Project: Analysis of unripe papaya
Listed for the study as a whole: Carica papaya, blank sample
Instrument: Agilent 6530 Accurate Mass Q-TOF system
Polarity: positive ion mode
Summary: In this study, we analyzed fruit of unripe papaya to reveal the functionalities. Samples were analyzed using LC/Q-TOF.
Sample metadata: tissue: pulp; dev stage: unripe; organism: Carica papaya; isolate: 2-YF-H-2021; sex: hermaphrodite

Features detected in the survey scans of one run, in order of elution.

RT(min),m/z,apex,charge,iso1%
3.15,266.125,1.6e3,-,-
3.17,203.051,1.9e3,-,-
3.17,307.081,1.4e3,-,-
3.18,198.095,2.5e3,-,-
3.18,217.118,1.7e3,-,-
3.18,210.060,1.7e3,-,-
3.19,129.020,1.9e3,-,-
3.20,151.096,4.4e3,-,-
3.21,266.120,1.5e3,-,-
3.21,87.100,3.4e3,-,-
3.21,249.043,1.4e3,-,-
3.22,198.097,1.7e3,-,-
3.23,203.138,1.5e3,-,-
3.23,299.123,1.7e3,-,-
3.24,113.964,1.4e3,-,-
3.25,182.030,3.7e3,-,-
3.25,264.143,2.3e3,-,-
3.25,213.980,2.2e3,-,-
3.25,156.980,1.5e3,-,-
3.26,199.043,1.4e3,-,-
3.28,130.967,1.5e3,-,-
3.28,266.122,1.4e3,-,-
3.29,202.999,1.6e3,-,-
3.29,128.952,1.4e3,-,-
3.30,198.096,2.2e3,-,-
3.31,151.950,1.5e3,-,-
3.35,96.962,1.3e3,-,-
3.36,143.003,2.0e3,-,-
3.36,122.964,2.6e3,-,-
3.37,122.964,2.1e3,-,-
3.37,153.948,1.3e3,-,-
3.38,249.047,1.8e3,-,-
3.38,143.000,1.8e3,-,-
3.38,182.977,1.4e3,-,-
3.39,163.060,1.3e3,-,-
3.39,203.051,2.3e3,-,-
3.40,128.954,1.3e3,-,-
3.40,198.096,2.4e3,-,-
3.40,152.036,1.3e3,-,-
3.41,158.002,2.1e3,-,-
3.43,182.982,1.6e3,-,-
3.44,146.082,1.3e3,-,-
3.45,143.003,2.1e3,-,-
3.46,202.999,1.5e3,-,-
3.46,219.026,1.3e3,-,-
3.48,161.975,1.3e3,-,-
3.49,128.952,1.5e3,-,-
3.51,182.978,1.4e3,-,-
3.55,128.025,1.4e3,-,-
3.56,168.050,2.8e3,-,-
3.56,145.051,1.8e3,-,-
3.56,249.048,1.7e3,-,-
3.57,198.097,2.6e3,-,-
3.57,130.966,1.8e3,-,-
3.58,202.998,1.6e3,-,-
3.58,182.978,1.3e3,-,-
3.60,145.049,2.1e3,-,-
3.60,249.045,1.7e3,-,-
3.62,151.035,4.4e3,-,-
3.63,249.046,1.7e3,-,-
3.64,203.053,1.9e3,-,-
3.66,182.978,1.6e3,-,-
3.67,130.965,1.7e3,-,-
3.68,168.051,2.9e3,-,-
3.69,198.098,2.0e3,-,-
3.69,130.967,1.7e3,-,-
3.70,152.034,1.3e3,-,-
3.71,203.050,1.8e3,-,-
3.74,203.052,2.1e3,-,-
3.76,272.185,3.3e3,-,-
3.76,153.950,1.4e3,-,-
3.76,182.977,1.6e3,-,-
3.78,125.986,3.8e3,-,-
3.82,128.953,1.6e3,-,-
3.82,153.035,1.3e3,-,-
3.83,111.010,2.3e3,-,-
3.84,252.122,1.9e3,-,-
3.85,111.011,1.7e3,-,-
3.85,96.961,1.7e3,-,-
3.86,198.100,1.6e3,-,-
3.88,111.010,2.3e3,-,-
3.89,158.002,2.4e3,-,-
3.89,252.124,1.5e3,-,-
3.91,249.049,1.3e3,-,-
3.92,182.981,1.8e3,-,-
3.92,140.957,1.3e3,-,-
3.94,198.097,1.9e3,-,-
3.95,182.978,1.5e3,-,-
3.95,149.955,2.7e3,-,-
3.96,128.026,1.3e3,-,-
3.97,111.010,2.4e3,-,-
3.97,122.964,2.3e3,-,-
3.98,143.002,2.3e3,-,-
4.03,152.036,1.4e3,-,-
4.04,223.989,1.3e3,-,-
4.04,153.950,1.5e3,-,-
4.04,128.951,1.4e3,-,-
4.06,180.088,1.9e3,-,-
4.09,270.134,3.4e3,-,-
4.13,198.099,1.5e3,-,-
4.16,158.002,2.1e3,-,-
4.17,270.132,3.0e3,1,20
4.19,203.052,1.8e3,-,-
4.20,182.984,1.4e3,-,-
4.21,270.134,3.0e3,-,-
4.21,128.953,1.3e3,-,-
4.21,149.951,2.8e3,-,-
4.26,125.984,3.1e3,-,-
4.26,151.950,1.9e3,-,-
4.30,157.999,2.0e3,-,-
4.32,203.053,2.1e3,-,-
4.34,303.070,1.3e3,-,-
4.35,96.961,1.7e3,-,-
4.37,158.002,2.2e3,-,-
4.38,182.982,1.6e3,-,-
4.38,143.001,2.6e3,-,-
4.39,270.136,2.3e3,-,-
4.40,228.160,2.0e3,-,-
4.41,128.026,1.4e3,-,-
4.41,203.050,1.8e3,-,-
4.45,228.160,3.2e3,-,-
4.45,112.006,2.7e3,-,-
4.45,158.001,2.1e3,-,-
4.45,182.983,1.5e3,-,-
4.46,168.050,3.0e3,-,-
4.46,175.977,1.3e3,-,-
4.47,128.952,1.5e3,-,-
4.51,228.161,2.9e3,-,-
4.51,145.049,2.9e3,-,-
4.51,168.049,2.8e3,-,-
4.53,96.963,1.3e3,-,-
4.54,270.133,2.6e3,-,-
4.54,198.098,1.7e3,-,-
4.55,122.964,2.1e3,-,-
4.55,182.983,1.5e3,-,-
4.57,182.979,1.9e3,-,-
4.60,270.136,2.6e3,-,-
4.63,310.129,2.6e3,-,-
4.67,152.037,1.5e3,-,-
4.68,198.097,1.5e3,-,-
4.69,310.129,3.5e3,-,-
4.69,128.952,1.5e3,-,-
4.71,182.982,1.8e3,-,-
4.72,151.950,1.8e3,-,-
4.74,128.025,1.4e3,-,-
4.75,182.979,1.6e3,-,-
4.78,143.001,2.6e3,-,-
4.79,270.133,2.1e3,-,-
4.79,153.950,1.3e3,-,-
4.79,115.039,2.3e3,-,-
4.81,142.999,2.0e3,-,-
4.86,203.050,1.5e3,-,-
4.87,180.086,2.1e3,-,-
4.87,128.951,1.5e3,-,-
4.89,152.036,1.4e3,-,-
4.90,84.960,3.6e3,-,-
4.92,182.976,1.4e3,-,-
4.93,310.128,2.6e3,1,25
4.93,329.142,2.1e3,-,-
4.94,182.981,1.9e3,-,-
4.96,125.986,4.0e3,-,-
4.96,198.096,1.5e3,-,-
4.99,203.052,2.2e3,-,-
4.99,128.026,1.4e3,-,-
5.00,128.953,1.5e3,-,-
5.01,270.133,1.6e3,-,-
5.06,129.022,1.3e3,-,-
5.06,130.967,1.7e3,-,-
5.07,158.002,2.3e3,-,-
5.09,143.000,2.2e3,-,-
5.09,198.095,1.3e3,-,-
5.11,182.982,1.5e3,-,-
5.11,97.969,3.4e3,-,-
5.13,182.978,1.7e3,-,-
5.14,223.989,1.3e3,-,-
5.15,143.002,2.4e3,-,-
5.15,198.097,1.6e3,-,-
5.16,272.188,4.1e3,-,-
5.18,128.952,1.4e3,-,-
5.19,310.130,1.9e3,-,-
5.19,152.037,1.5e3,-,-
5.21,158.000,2.0e3,-,-
5.22,310.128,1.8e3,-,-
5.25,142.999,2.6e3,-,-
5.28,153.948,1.4e3,-,-
5.28,195.122,2.3e3,-,-
5.30,111.010,2.5e3,-,-
5.31,198.098,1.4e3,-,-
5.32,195.123,2.3e3,-,-
5.33,182.981,1.6e3,-,-
5.34,158.001,2.0e3,-,-
5.34,223.989,1.4e3,-,-
5.35,153.950,1.3e3,-,-
5.36,145.049,1.4e3,-,-
5.37,153.032,1.4e3,-,-
5.39,128.025,1.4e3,-,-
5.42,182.979,1.9e3,-,-
5.42,152.040,1.4e3,-,-
5.43,152.036,1.3e3,-,-
5.43,130.966,2.0e3,-,-
5.44,121.083,2.6e3,-,-
5.44,310.128,1.6e3,-,-
5.45,131.048,1.6e3,-,-
5.45,168.050,3.5e3,-,-
5.46,959.961,1.8e3,-,-
5.47,158.002,2.3e3,-,-
5.48,128.951,1.4e3,-,-
5.51,122.964,1.8e3,-,-
5.53,143.001,2.4e3,-,-
5.53,151.950,2.0e3,-,-
5.53,168.086,1.4e3,-,-
5.54,203.052,1.8e3,-,-
5.54,182.981,1.7e3,-,-
5.55,959.964,2.1e3,-,-
5.56,182.976,1.6e3,-,-
5.59,149.953,3.2e3,-,-
5.59,153.949,1.4e3,-,-
5.60,145.049,1.3e3,-,-
5.63,158.003,2.0e3,-,-
5.64,130.966,2.1e3,-,-
5.64,128.953,1.3e3,-,-
5.65,182.984,1.6e3,-,-
5.69,129.022,1.5e3,-,-
5.70,203.051,2.0e3,-,-
5.70,128.948,1.4e3,-,-
5.72,182.979,1.6e3,-,-
5.74,153.948,1.4e3,-,-
5.77,128.024,1.3e3,-,-
5.79,143.001,2.5e3,-,-
5.81,152.036,1.5e3,-,-
5.87,122.963,1.8e3,-,-
5.88,153.949,1.4e3,-,-
5.88,128.026,1.4e3,-,-
5.89,182.979,1.9e3,-,-
5.89,142.999,2.4e3,-,-
5.90,128.952,1.7e3,-,-
5.92,129.022,1.3e3,-,-
5.92,130.966,1.8e3,-,-
5.94,96.962,1.8e3,-,-
5.95,129.019,1.3e3,-,-
5.96,182.979,1.5e3,-,-
5.96,175.976,1.4e3,-,-
6.00,128.026,1.4e3,-,-
6.02,151.949,2.2e3,-,-
6.02,182.983,2.1e3,-,-
6.02,128.954,1.3e3,-,-
6.04,182.979,2.0e3,-,-
6.06,151.947,1.6e3,-,-
6.06,143.002,2.2e3,-,-
6.09,223.987,1.3e3,-,-
6.10,203.052,1.9e3,-,-
6.13,59.050,1.3e3,-,-
6.14,129.020,1.3e3,-,-
6.16,128.024,1.4e3,-,-
6.17,182.978,1.7e3,-,-
6.18,153.947,1.4e3,-,-
6.23,128.026,1.5e3,-,-
6.23,158.002,1.8e3,-,-
6.24,182.977,1.5e3,-,-
6.25,152.035,1.6e3,-,-
6.25,203.050,1.8e3,-,-
6.26,182.981,1.6e3,-,-
6.27,143.000,3.0e3,-,-
6.31,198.095,1.3e3,-,-
6.35,182.978,2.0e3,-,-
6.35,158.001,2.4e3,-,-
6.38,128.951,1.5e3,-,-
6.45,153.948,1.6e3,-,-
6.45,129.021,1.3e3,-,-
6.48,152.035,1.5e3,-,-
6.50,129.018,1.3e3,-,-
6.52,220.116,3.8e3,1,13
6.53,182.978,1.9e3,-,-
6.58,203.050,2.0e3,-,-
6.60,232.977,1.4e3,-,-
6.61,203.052,2.1e3,-,-
6.61,130.965,2.1e3,-,-
6.62,175.974,1.3e3,-,-
6.68,152.035,1.4e3,-,-
6.69,223.987,1.4e3,-,-
6.70,182.981,1.7e3,-,-
6.72,153.032,1.3e3,-,-
6.72,232.978,1.4e3,-,-
6.73,158.000,2.0e3,-,-
6.73,128.025,1.6e3,-,-
6.79,151.947,1.7e3,-,-
6.80,180.085,1.5e3,-,-
6.82,158.001,2.1e3,-,-
6.82,182.980,2.0e3,-,-
6.83,203.051,1.6e3,-,-
6.84,128.027,1.3e3,-,-
6.86,152.035,1.5e3,-,-
6.87,223.986,1.5e3,-,-
6.87,158.002,2.4e3,-,-
6.89,382.169,1.5e3,-,-
6.90,153.947,1.7e3,-,-
6.90,96.961,1.9e3,-,-
6.93,203.052,1.8e3,-,-
6.96,232.979,1.6e3,-,-
6.97,130.967,1.7e3,-,-
6.97,175.975,1.7e3,-,-
6.99,203.049,1.7e3,-,-
7.00,223.985,1.4e3,-,-
7.01,128.953,1.5e3,-,-
7.01,116.051,1.3e3,-,-
7.02,203.051,2.0e3,-,-
7.06,182.976,1.7e3,-,-
7.06,128.027,1.4e3,-,-
7.06,140.955,1.4e3,-,-
7.09,129.020,1.5e3,-,-
7.11,182.980,1.6e3,-,-
7.13,158.000,2.1e3,-,-
7.18,182.976,1.8e3,-,-
7.21,152.036,1.7e3,-,-
7.21,153.948,1.4e3,-,-
7.25,128.950,1.6e3,-,-
7.26,182.978,1.8e3,-,-
7.30,149.043,1.4e3,-,-
7.33,158.000,2.3e3,-,-
7.34,128.024,1.8e3,-,-
7.36,182.980,1.8e3,-,-
7.40,128.953,1.6e3,-,-
7.43,182.979,1.7e3,-,-
7.46,128.951,1.8e3,-,-
7.48,111.009,2.9e3,-,-
7.50,59.050,1.4e3,-,-
7.53,223.987,1.4e3,-,-
7.56,182.977,1.7e3,-,-
7.58,232.978,1.3e3,-,-
7.59,153.948,1.4e3,-,-
7.59,128.024,1.6e3,-,-
7.62,232.978,1.5e3,-,-
7.64,152.036,1.8e3,-,-
7.71,182.978,1.7e3,-,-
7.72,128.951,1.5e3,-,-
7.75,130.965,2.2e3,-,-
7.75,153.948,1.7e3,-,-
7.79,122.963,1.9e3,-,-
7.80,129.017,1.4e3,-,-
7.83,182.979,2.0e3,-,-
7.83,149.043,1.4e3,-,-
7.87,129.024,1.3e3,-,-
7.90,182.977,1.9e3,-,-
7.91,129.023,1.4e3,-,-
7.91,223.987,1.3e3,-,-
7.93,133.065,1.4e3,-,-
7.96,232.977,1.5e3,-,-
7.97,129.020,1.4e3,-,-
7.99,203.050,2.0e3,-,-
8.01,151.947,2.0e3,-,-
8.01,182.976,1.8e3,-,-
8.01,232.979,1.5e3,-,-
8.06,182.978,2.0e3,-,-
8.07,128.023,1.4e3,-,-
8.11,122.963,1.9e3,-,-
8.13,128.951,1.5e3,-,-
8.16,158.000,2.3e3,-,-
8.19,140.954,1.3e3,-,-
8.21,203.048,1.6e3,-,-
8.26,203.050,1.8e3,-,-
8.27,116.052,1.4e3,-,-
8.28,140.952,1.3e3,-,-
8.30,129.021,1.4e3,-,-
8.35,153.033,1.3e3,-,-
8.36,128.950,1.6e3,-,-
8.36,232.978,1.5e3,-,-
8.36,223.986,1.4e3,-,-
8.37,182.974,1.7e3,-,-
8.38,149.042,1.5e3,-,-
8.38,203.050,1.6e3,-,-
8.39,122.963,2.0e3,-,-
8.41,175.975,1.6e3,-,-
8.43,182.980,1.5e3,-,-
8.46,149.043,1.4e3,-,-
8.47,182.975,1.6e3,-,-
8.47,232.978,1.6e3,-,-
8.51,182.978,1.8e3,-,-
8.52,182.981,1.9e3,-,-
8.52,153.948,1.5e3,-,-
8.54,133.066,1.3e3,-,-
8.55,128.952,1.5e3,-,-
8.57,153.033,1.3e3,-,-
8.58,130.965,2.1e3,-,-
8.63,152.035,1.7e3,-,-
8.66,203.051,1.7e3,-,-
8.66,129.020,1.3e3,-,-
8.67,151.948,2.2e3,-,-
8.68,66.019,1.4e3,-,-
8.70,182.979,1.9e3,-,-
8.70,140.955,1.4e3,-,-
8.70,128.950,1.5e3,-,-
8.70,153.032,1.4e3,-,-
8.72,158.000,2.4e3,-,-
8.75,175.975,1.3e3,-,-
8.78,232.977,1.8e3,-,-
8.78,140.957,1.6e3,-,-
8.81,182.980,2.2e3,-,-
8.81,203.051,1.7e3,-,-
8.84,130.965,1.8e3,-,-
8.87,153.030,1.4e3,-,-
